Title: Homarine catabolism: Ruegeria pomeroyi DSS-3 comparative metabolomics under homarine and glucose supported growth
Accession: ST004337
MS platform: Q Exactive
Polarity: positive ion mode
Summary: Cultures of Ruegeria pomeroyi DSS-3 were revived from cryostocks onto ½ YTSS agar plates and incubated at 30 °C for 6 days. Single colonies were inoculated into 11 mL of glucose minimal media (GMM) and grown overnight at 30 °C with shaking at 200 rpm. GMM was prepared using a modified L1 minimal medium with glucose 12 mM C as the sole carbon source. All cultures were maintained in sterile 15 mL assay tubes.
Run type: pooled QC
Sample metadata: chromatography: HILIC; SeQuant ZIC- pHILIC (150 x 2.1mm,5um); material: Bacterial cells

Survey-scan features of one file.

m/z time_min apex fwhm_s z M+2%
91.0548 0.06 8.9e5 6 - -
61.0292 0.06 8.6e5 3 - -
73.0655 0.07 1.3e6 4 - -
87.0811 0.07 5.5e5 4 - -
73.0404 0.07 5.1e5 12 - -
107.0496 0.07 3.7e5 4 - -
75.0448 0.07 2.9e5 4 - -
99.0806 0.07 2.4e5 4 - -
71.0499 0.07 2.3e5 4 - -
83.0862 0.07 2.3e5 4 - -
109.0288 0.07 1.8e5 5 - -
97.0289 0.07 1.8e5 7 - -
214.0896 0.09 5.3e7 5 1 4
60.0452 0.09 1.4e7 3 1 -
84.0563 0.09 8.4e6 3 - -
231.1162 0.09 3.9e6 4 1 -
85.0403 0.09 2.4e6 3 - -
98.0718 0.09 2.3e6 4 - -
126.0664 0.09 2.2e6 4 - -
99.0558 0.09 1.7e6 3 - -
141.0005 0.09 1.5e6 5 - -
74.0608 0.09 1.1e6 5 - -
112.0509 0.09 8.3e5 7 - -
212.0742 0.09 7.2e5 5 1 -
95.0497 0.09 6.6e5 5 1 -
123.0794 0.09 4.9e5 4 - -
81.0454 0.09 4.5e5 3 - -
93.0220 0.09 4.0e5 15 - -
76.0400 0.09 3.8e5 4 - -
138.0663 0.09 3.2e5 5 - -
111.0669 0.09 2.8e5 5 - -
68.0503 0.09 2.8e5 4 - -
100.0398 0.09 2.7e5 4 - -
72.0451 0.09 2.6e5 4 - -
101.0602 0.09 2.6e5 6 - -
160.0230 0.09 2.6e5 5 - -
105.0452 0.09 2.4e5 6 - -
228.0689 0.09 2.1e5 7 - -
210.0585 0.09 2.0e5 4 - -
102.0554 0.09 1.9e5 5 - -
100.0874 0.10 2.0e5 5 - -
74.0971 0.12 5.3e7 3 1 -
73.0768 0.12 1.2e6 3 - -
88.0763 0.12 9.7e5 10 1 -
114.0917 0.12 7.8e5 4 - -
72.0815 0.12 5.6e5 8 1 -
97.0766 0.12 5.6e5 4 - -
118.0655 0.12 4.5e5 15 1 -
112.0873 0.12 3.9e5 6 - -
110.0717 0.12 3.9e5 4 - -
87.0923 0.12 3.5e5 4 - -
111.0557 0.12 3.1e5 9 - -
126.1028 0.12 2.9e5 4 - -
100.0511 0.12 2.9e5 7 - -
89.0352 0.12 2.7e5 4 - -
102.0918 0.12 2.5e5 17 - -
128.0820 0.12 2.4e5 4 - -
136.0619 0.12 2.3e5 49 - -
85.0767 0.12 2.2e5 6 - -
127.0868 0.12 2.2e5 5 - -
99.0922 0.12 1.9e5 4 - -
101.0714 0.14 1.3e6 7 1 -
87.0559 0.14 1.1e6 8 1 -
114.0665 0.14 8.7e5 8 1 12
90.0919 0.14 6.4e5 6 - -
339.2644 0.14 4.5e5 19 1 -
102.0667 0.14 3.8e5 10 - -
123.0555 0.14 3.8e5 8 - -
75.0560 0.14 3.4e5 12 - -
129.0660 0.14 2.2e5 39 - -
284.1969 0.15 4.5e5 22 - -
88.0512 0.15 2.5e5 24 - -
194.0848 0.18 2.5e5 27 - -
91.0508 0.18 2.1e5 63 - -
80.0502 0.25 2.8e5 23 - -
95.0245 0.58 1.7e5 34 - -
128.9537 0.65 2.2e5 35 - -
128.9537 0.76 2.0e5 29 - -
98.0718 1.14 2.8e5 4 - -
97.0765 1.14 2.2e5 4 - -
141.1135 1.20 1.9e5 105 - -
417.2278 1.22 1.4e6 8 2 -
390.2226 1.22 2.3e5 13 2 -
816.4226 1.23 2.5e6 8 1 12
118.0865 1.23 2.1e6 72 - -
674.5049 1.23 6.7e5 11 1 -
300.1984 1.23 5.4e5 9 2 -
559.4248 1.23 5.2e5 13 - -
60.0645 1.23 5.0e5 77 - -
732.5468 1.23 3.8e5 8 1 -
150.1278 1.23 3.5e5 465 - -
612.3226 1.23 2.9e5 13 1 -
712.3377 1.23 2.8e5 9 - -
596.2917 1.23 1.8e5 13 - -
568.2963 1.25 1.6e8 13 1 6
640.3175 1.25 9.9e6 11 1 9
622.3066 1.25 1.3e6 10 1 -
498.3640 1.25 1.2e6 14 - -
616.4628 1.25 1.1e6 9 1 9
556.4062 1.25 7.5e5 12 1 -
596.3268 1.25 5.6e5 10 1 -
614.4467 1.25 5.4e5 11 1 -
762.4127 1.25 4.3e5 11 1 -
178.1227 1.25 3.8e5 121 - -
512.3796 1.25 2.4e5 14 - -
528.3742 1.25 2.0e5 13 - -
542.3898 1.25 2.0e5 11 - -
574.2547 1.25 2.0e5 9 - -
524.2704 1.26 2.0e6 17 1 10
556.2966 1.26 4.8e5 17 1 -
672.4907 1.26 2.8e5 8 1 -
81.0454 1.26 1.7e5 91 - -
609.3230 1.28 2.1e6 12 1 8
558.4213 1.28 1.4e6 13 - -
454.3373 1.28 8.0e5 16 1 -
484.3476 1.28 3.3e5 12 - -
698.3587 1.28 2.4e5 12 - -
482.3335 1.28 2.3e5 8 - -
573.2512 1.30 5.7e5 11 - -
589.2258 1.30 1.9e5 8 - -
508.2387 1.30 1.8e5 6 - -
60.0582 1.30 1.7e5 68 - -
74.0971 1.31 1.1e6 8 - -
92.0375 1.31 1.0e6 73 - -
470.3332 1.31 3.6e5 14 - -
540.3018 1.31 2.2e5 11 - -
432.2380 1.31 2.0e5 20 - -
586.2704 1.33 2.8e6 16 1 -
452.2491 1.33 2.4e6 18 1 -
500.3796 1.33 2.1e6 17 1 -
496.2750 1.33 1.2e6 14 1 -
586.3062 1.33 6.0e5 19 1 -
584.2918 1.33 4.8e5 19 - -
243.1829 1.33 4.1e5 21 - -
499.3672 1.33 3.4e5 13 - -
426.3054 1.33 3.4e5 18 - -
450.2336 1.33 3.3e5 18 - -
424.2901 1.33 2.6e5 16 - -
538.2859 1.33 1.9e5 12 - -
425.3107 1.33 1.7e5 14 - -
99.0445 1.34 1.1e6 5 - -
464.2127 1.34 1.0e6 18 1 -
480.2436 1.34 3.7e5 19 - -
438.3063 1.34 2.1e5 19 - -
396.2955 1.36 2.1e6 20 1 -
392.1913 1.37 1.2e7 18 1 3
442.3377 1.37 2.6e6 20 1 5
440.3219 1.37 1.6e6 17 1 -
515.2894 1.37 1.4e6 19 - -
436.2178 1.37 1.4e6 18 1 -
433.2184 1.37 5.0e5 14 - -
366.2484 1.37 4.1e5 20 - -
412.2905 1.37 3.4e5 18 - -
95.0245 1.37 2.1e5 116 - -
394.2434 1.37 2.1e5 18 - -
410.2750 1.37 1.8e5 19 - -
408.2227 1.39 4.5e6 20 1 3
92.0374 1.39 9.4e5 14 - -
60.0452 1.39 5.4e5 98 - -
448.3079 1.39 2.0e5 13 - -
410.1659 1.40 2.7e5 9 - -
364.1965 1.43 3.7e6 17 1 -
303.1437 1.43 8.7e5 18 - -
588.2866 1.43 4.3e5 19 1 -
368.2634 1.43 3.3e5 20 - -
516.2925 1.43 3.2e5 18 - -
380.2642 1.43 3.1e5 19 - -
470.2596 1.43 3.0e5 18 1 -
456.3172 1.43 1.9e5 19 - -
320.1703 1.45 3.9e7 16 1 2
514.2860 1.45 5.7e6 20 - -
338.2536 1.45 3.8e6 20 1 -
382.2799 1.45 1.8e6 20 - -
361.1967 1.45 7.7e5 14 1 -
385.2991 1.45 5.4e5 18 - -
322.2222 1.45 2.7e5 19 - -
352.2326 1.45 2.0e5 21 - -
74.0971 1.47 1.0e6 264 - -
348.2017 1.47 5.2e5 14 - -
530.2804 1.47 2.8e5 19 1 -
410.2026 1.47 2.3e5 14 - -
325.1257 1.47 1.9e5 16 - -
426.1972 1.47 1.8e5 11 - -
628.2812 1.47 1.8e5 11 - -
338.2172 1.48 9.7e5 18 1 -
367.2691 1.48 5.1e5 20 - -
308.1703 1.48 2.5e5 19 - -
384.2956 1.50 2.5e6 18 - -
316.2119 1.50 2.0e6 19 1 4
324.2016 1.50 1.6e6 14 1 -
338.1444 1.50 1.1e6 7 1 -
383.2832 1.50 3.8e5 19 - -
343.1000 1.50 2.7e5 8 - -
398.2749 1.50 2.6e5 16 - -
458.3328 1.50 1.8e5 18 - -
290.1597 1.51 2.3e5 16 - -
177.0546 1.51 2.3e5 17 - -
352.1967 1.51 1.9e5 22 - -
293.1383 1.51 1.8e5 24 - -
228.1496 1.51 1.8e5 15 - -
324.2380 1.53 1.5e6 15 1 -
307.2112 1.53 1.9e5 11 - -
149.0234 1.54 6.2e5 21 1 -
326.2537 1.54 4.8e5 15 1 -
380.1915 1.54 1.8e5 15 - -
308.2429 1.56 2.7e5 18 - -
336.1652 1.56 2.3e5 17 - -
400.2904 1.56 2.2e5 15 - -
287.1489 1.57 7.8e5 13 - -
340.2329 1.57 2.7e5 20 - -
229.1071 1.57 2.3e5 16 - -
223.0965 1.57 2.2e5 18 - -
296.2068 1.57 1.7e5 15 - -
99.0445 1.59 2.1e6 21 1 -
309.2270 1.59 7.9e5 15 1 -
327.1415 1.59 2.7e5 13 - -
350.2174 1.59 2.6e5 13 1 -
228.1958 1.60 3.6e5 32 - -
354.2488 1.60 1.9e5 25 - -
305.1594 1.60 1.7e5 11 - -
249.1333 1.62 2.9e6 11 1 -
322.1862 1.62 6.9e5 16 - -
370.2073 1.62 1.9e5 12 - -
211.0966 1.62 1.7e5 13 - -
266.1598 1.63 5.0e6 12 1 1
338.1809 1.63 2.9e6 9 1 2
220.1463 1.63 5.5e5 16 1 34
230.1751 1.63 4.4e5 15 - -
251.1854 1.63 4.3e5 12 1 -
460.2753 1.63 2.9e5 14 1 -
217.1071 1.63 2.0e5 12 - -
180.1595 1.63 1.9e5 10 - -
322.1497 1.65 2.1e5 11 - -
476.3070 1.66 1.9e5 19 - -
163.1329 1.68 6.9e5 11 - -
352.1603 1.69 2.5e5 16 - -
240.1441 1.71 5.9e5 8 1 -
223.1177 1.71 4.3e5 8 - -
195.1228 1.71 3.3e5 8 - -
171.1492 1.72 8.2e5 11 1 -
294.1547 1.72 5.3e5 9 1 -
136.1122 1.72 5.0e5 334 - -
196.1697 1.72 3.0e5 14 - -
299.1101 1.72 2.3e5 8 - -
200.1646 1.72 2.0e5 15 - -
432.2806 1.74 3.2e5 16 1 -
277.1283 1.74 1.9e5 8 - -
244.1909 1.75 2.5e5 19 1 -
226.1802 1.77 1.9e5 10 1 -
99.0922 1.78 8.8e5 8 1 -
123.1000 1.78 3.1e5 108 - -
193.1436 1.80 2.1e5 9 - -
184.1697 1.82 2.1e6 17 1 -
156.1384 1.82 5.3e5 11 1 -
388.2540 1.82 3.6e5 13 1 -
284.1703 1.85 3.9e5 8 1 -
267.1439 1.85 2.5e5 9 1 -
190.0322 1.85 2.2e5 9 1 -
344.2280 1.86 3.6e5 11 1 -
146.1176 1.86 1.9e5 12 - -
300.2017 1.91 2.8e5 10 1 51
219.0571 1.93 1.9e5 7 1 -
100.1125 1.96 1.7e5 104 - -
151.0915 1.99 2.3e5 11 1 -
272.1856 2.01 5.2e5 22 1 -
239.1490 2.01 2.8e5 8 1 -
296.1703 2.02 2.0e5 16 - -
102.0918 2.10 8.1e5 16 1 -
312.2016 2.10 2.2e5 16 1 -
246.2064 2.10 2.0e5 14 1 -
195.1228 2.12 1.1e7 6 1 1
114.0916 2.12 4.5e6 6 1 -
212.1493 2.12 1.9e6 7 1 -
133.0861 2.12 3.2e5 6 - -
177.1122 2.12 2.3e5 6 1 -
130.0864 2.15 2.0e5 12 - -
135.0966 2.16 3.5e5 9 1 4
138.0914 2.18 1.7e5 19 1 -
370.1708 2.20 2.8e5 6 1 -
110.0604 2.20 2.5e5 9 - -
239.1390 2.21 1.4e6 6 1 -
284.1340 2.21 4.9e5 4 - -
267.1075 2.21 2.3e5 4 - -
261.1210 2.21 2.1e5 7 - -
312.1652 2.21 1.9e5 4 - -
202.1802 2.23 5.4e6 7 1 1
151.0965 2.23 1.8e6 4 1 -
284.1704 2.23 1.6e6 5 1 -
168.1231 2.23 8.8e5 4 - -
267.1438 2.23 8.4e5 4 1 -
213.0733 2.23 7.7e5 4 - -
249.1333 2.23 3.1e5 4 - -
132.1020 2.23 2.3e5 7 - -
191.0916 2.23 1.8e5 4 1 -
98.0717 2.24 3.0e6 4 - -
101.0714 2.24 1.7e6 4 - -
73.0767 2.24 1.3e6 4 - -
112.0872 2.24 8.8e5 4 - -
140.0818 2.24 8.2e5 4 - -
110.0716 2.24 6.7e5 4 - -
102.0666 2.24 6.4e5 4 - -
97.0765 2.24 6.2e5 4 - -
117.0661 2.24 4.3e5 4 - -
124.0871 2.24 4.1e5 4 - -
87.0559 2.24 3.7e5 4 - -
100.0762 2.24 3.7e5 13 1 -
84.0562 2.24 3.7e5 4 - -
122.0715 2.24 3.6e5 4 - -
126.0664 2.24 3.6e5 4 - -
89.0715 2.24 2.9e5 5 - -
128.0820 2.24 2.8e5 4 - -
145.0972 2.24 2.7e5 4 - -
75.0560 2.24 2.7e5 4 - -
125.0824 2.24 2.6e5 4 - -
114.0665 2.24 2.6e5 4 - -
99.0558 2.24 2.5e5 4 - -
85.0766 2.24 2.5e5 4 - -
113.0713 2.24 2.4e5 4 - -
100.0510 2.24 2.0e5 4 - -
103.0870 2.24 2.0e5 4 - -
138.0662 2.24 1.9e5 4 - -
130.0612 2.24 1.8e5 4 - -
95.0609 2.24 1.8e5 110 - -
115.0869 2.24 1.8e5 4 - -
127.0867 2.24 1.8e5 4 - -
141.1135 2.31 1.9e5 171 - -
86.0607 2.32 2.4e5 72 - -
200.2374 2.37 1.3e6 48 - -
62.0608 2.37 1.7e5 102 - -
128.9537 2.39 1.9e5 45 - -
201.2407 2.45 1.8e5 48 - -
60.0650 2.56 2.1e5 4 - -
123.0555 2.77 3.7e5 22 1 -
118.0654 2.89 2.5e5 157 - -
98.0718 3.00 1.5e6 4 - -
112.0873 3.00 4.9e5 4 - -
101.0714 3.00 4.8e5 4 - -
73.0767 3.00 4.1e5 4 - -
97.0765 3.00 2.7e5 4 - -
110.0716 3.00 2.6e5 4 - -
140.0819 3.00 2.3e5 4 - -
102.0666 3.00 1.9e5 4 - -
87.0559 3.00 1.8e5 45 - -
86.0607 3.02 1.9e5 37 1 -
175.0393 3.08 2.1e5 19 - -
234.0771 3.11 1.2e6 19 1 5
86.0606 3.45 1.8e5 27 - -
171.0844 3.65 2.3e6 18 1 1
153.0738 3.65 1.2e6 16 1 -
152.0707 3.67 2.5e5 15 - -
170.0813 3.70 1.7e6 15 - -
86.0607 3.81 1.7e5 10 - -
124.0395 3.83 7.8e5 35 1 -
130.1592 4.13 4.4e6 9 1 -
144.1748 4.13 3.2e5 10 1 -
181.1274 4.16 1.5e6 9 1 -
164.1009 4.16 4.2e5 9 1 -
98.0718 4.34 4.7e5 4 - -
73.0768 4.34 4.0e5 4 - -
88.0763 4.59 5.4e5 15 - -
383.1531 4.64 2.6e5 43 1 -
86.0607 4.83 1.9e5 55 1 -
269.1075 4.87 1.1e6 29 - -
144.1383 4.87 2.9e5 23 - -
268.1039 4.92 1.0e7 29 - -
277.1992 4.92 1.8e5 511 1 -
136.0618 5.06 2.1e6 27 1 -
181.1020 5.17 1.9e5 30 - -
72.0815 5.20 1.8e5 20 - -
100.0762 5.22 1.8e5 460 - -
166.0802 5.33 7.2e5 44 - -
86.0606 5.41 2.0e5 45 - -
98.0718 5.49 1.6e6 4 - -
73.0767 5.49 1.4e6 4 - -
101.0714 5.49 7.3e5 4 - -
112.0873 5.49 6.2e5 4 - -
97.0765 5.49 4.6e5 4 - -
110.0716 5.49 3.3e5 4 - -
140.0819 5.49 3.0e5 4 - -
117.0661 5.49 2.2e5 4 - -
89.0715 5.49 2.1e5 4 - -
102.0666 5.49 2.0e5 4 - -
122.0715 5.49 2.0e5 4 - -
124.0871 5.49 1.9e5 4 - -
85.0766 5.49 1.8e5 4 - -
97.0844 5.63 2.1e5 6 - -
88.0763 5.69 1.9e5 156 - -
97.0844 5.70 3.5e5 5 - -
118.0654 5.78 3.5e5 127 - -
147.0917 5.78 2.1e5 410 - -
95.0245 5.81 2.0e5 419 - -
161.1074 5.81 1.9e5 320 - -
276.1959 5.86 9.6e5 542 - -
164.1435 5.87 2.0e5 470 - -
122.0966 5.89 3.7e6 476 - -
92.0375 5.89 1.1e6 454 1 -
97.0844 5.92 8.1e5 13 - -
166.0863 5.95 1.2e6 30 - -
83.0610 5.98 3.2e6 696 - -
136.1122 5.98 5.4e5 137 - -
